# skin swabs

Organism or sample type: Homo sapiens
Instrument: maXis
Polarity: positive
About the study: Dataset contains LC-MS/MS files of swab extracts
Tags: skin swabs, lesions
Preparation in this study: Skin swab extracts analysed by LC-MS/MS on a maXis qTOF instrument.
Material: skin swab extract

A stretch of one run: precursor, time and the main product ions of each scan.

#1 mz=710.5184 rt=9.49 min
710.525 100
708.553 20
708.048 21
707.539 26
707.485 17
707.137 9
543.400 9
521.398 9
383.138 9
272.196 10
251.172 10
251.053 9
231.195 12
228.207 10
185.134 11
175.164 9
174.155 10
173.149 39
173.118 9
115.109 32
101.098 17
81.029 17

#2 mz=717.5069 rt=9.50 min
717.505 12
687.998 17
687.480 21
542.393 16
459.026 14
389.240 14
387.263 11
371.245 26
301.219 11
291.213 23
272.198 25
243.173 11
232.199 15
231.191 33
185.135 13
181.131 11
173.174 14
173.151 100
117.098 27
115.110 61
115.074 11
101.097 32

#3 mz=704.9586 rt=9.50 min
702.397 29
657.542 27
625.413 29
537.350 28
495.272 30
365.144 30
307.105 82
291.204 38
251.185 31
249.044 29
233.214 29
233.175 100
231.193 40
194.012 31
175.131 41
174.160 34
173.185 29
173.149 68
158.958 26
117.089 60
116.115 31
115.111 52

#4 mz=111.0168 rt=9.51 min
92.005 100

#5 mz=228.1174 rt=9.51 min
228.119 100
200.968 19
186.944 13
112.045 5

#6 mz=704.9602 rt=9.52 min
702.528 22
665.334 17
639.483 17
593.988 21
501.083 18
497.259 17
479.412 22
423.179 22
409.293 18
363.126 18
291.208 22
251.053 17
249.066 24
231.195 70
226.036 17
204.092 24
176.132 17
175.130 33
174.154 31
173.153 100
115.111 94
101.096 23

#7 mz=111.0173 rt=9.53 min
111.017 100
106.012 7
100.011 43
98.963 34
94.895 13

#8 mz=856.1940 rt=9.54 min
856.206 100
853.571 30
853.258 26
819.203 22
699.485 18
698.489 58
549.360 18
447.294 17
374.086 24
371.103 67
358.063 20
357.068 27
300.056 23
299.071 30
294.686 21
283.041 19
255.160 23
250.976 18
231.158 25
228.114 32
225.061 29
209.007 20

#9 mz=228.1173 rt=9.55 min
228.118 100
226.001 7
200.971 5
186.106 8
173.103 6
170.115 8
167.969 6
145.951 14
141.049 6
129.969 8
118.062 9
117.973 6

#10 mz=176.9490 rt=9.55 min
153.950 15
149.062 34
137.922 24
135.924 100
133.930 22
112.906 21
94.891 16

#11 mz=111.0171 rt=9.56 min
98.004 100
88.002 92

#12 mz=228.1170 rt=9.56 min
228.120 100
205.987 6
200.969 2
193.154 6
185.978 5
145.953 10
145.925 9
129.953 7
128.965 11
119.973 9

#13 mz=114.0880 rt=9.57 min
114.091 100
86.059 9

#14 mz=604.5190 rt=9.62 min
604.522 100
602.492 12
583.425 18
583.295 14
563.404 12
554.983 13
543.441 13
511.334 12
493.305 13
490.875 15
428.108 12
395.000 14
364.273 13
315.791 12
278.111 17
229.116 15
228.121 18
194.992 16
178.999 17
150.124 18
138.904 14
98.983 22

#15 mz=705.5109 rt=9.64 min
688.693 7
523.384 10
465.336 15
407.301 16
350.263 6
349.259 13
291.214 27
234.183 6
233.175 61
232.194 7
231.192 18
231.156 10
176.137 6
175.154 8
175.129 38
174.156 20
173.151 100
173.110 9
117.090 69
115.111 32
115.074 37
99.078 14

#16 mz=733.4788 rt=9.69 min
733.479 96
730.502 25
730.017 74
729.508 48
621.420 20
521.411 22
505.351 20
368.134 20
363.142 25
247.044 27
233.165 36
232.209 29
231.196 28
191.025 24
176.141 20
175.129 34
173.153 100
160.981 22
159.133 22
117.089 49
115.109 67
115.073 34

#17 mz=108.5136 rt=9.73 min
108.076 100
108.055 97

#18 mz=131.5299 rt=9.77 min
121.965 22
116.974 35
112.015 40
111.084 10
111.016 100
110.092 5
103.953 15
100.954 32
100.012 38
99.951 11

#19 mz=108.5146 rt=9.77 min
108.053 100

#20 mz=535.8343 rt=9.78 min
512.821 20
507.815 28
494.807 26
489.805 100
487.805 21
472.796 24
471.796 55
453.796 46
426.813 20
409.776 26
408.786 32
381.794 49
379.805 23
359.816 19
318.793 37
305.166 20
282.270 56
274.798 58
273.786 31
272.300 20
254.243 20
229.801 26

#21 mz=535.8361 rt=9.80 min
512.810 31
489.806 100
471.836 16
471.794 31
469.998 17
453.784 32
451.793 16
426.794 46
408.788 51
406.789 18
404.817 15
381.801 16
377.787 17
363.786 38
336.797 14
318.791 39
282.274 55
281.300 26
280.069 16
274.798 57
272.804 21
117.956 17

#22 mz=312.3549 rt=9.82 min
294.208 28
289.838 44
282.833 72
274.039 77
262.904 53
256.124 93
253.020 76
237.978 55
231.834 58
228.112 77
143.953 72
123.081 82
118.152 25
118.112 25
100.111 100
95.084 68

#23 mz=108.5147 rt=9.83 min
77.996 100

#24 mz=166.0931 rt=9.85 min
166.095 100
147.950 17
125.071 18
124.087 57

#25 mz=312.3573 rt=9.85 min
312.360 100
310.308 6
296.298 5
284.117 6
271.989 4
228.117 15
217.091 4
195.870 5
178.981 5
163.142 5
149.067 7
141.958 7
105.042 4

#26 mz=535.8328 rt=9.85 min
512.817 36
507.813 17
490.797 23
489.804 76
487.804 21
471.790 100
453.781 28
426.786 26
408.800 42
406.787 39
381.815 18
379.778 18
363.786 42
361.795 29
319.802 23
318.786 42
284.339 18
282.282 32
274.799 37
273.793 34
272.813 17
201.810 17

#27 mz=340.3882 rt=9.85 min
338.346 100
338.225 34
321.313 47
317.925 34
281.147 14
257.830 30
132.986 39
111.079 45

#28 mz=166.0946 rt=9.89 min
166.095 50
147.091 13
125.069 18
124.086 100
84.044 12

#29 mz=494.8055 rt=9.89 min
491.795 26
489.800 91
475.393 24
471.797 40
465.782 27
450.997 24
408.792 28
406.788 32
363.783 69
359.813 25
337.811 23
334.804 27
318.787 100
282.058 26
278.964 32
274.798 39
269.102 29
246.811 27
235.248 26
162.906 28
140.067 26
98.979 24

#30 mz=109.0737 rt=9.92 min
109.074 100
92.063 16
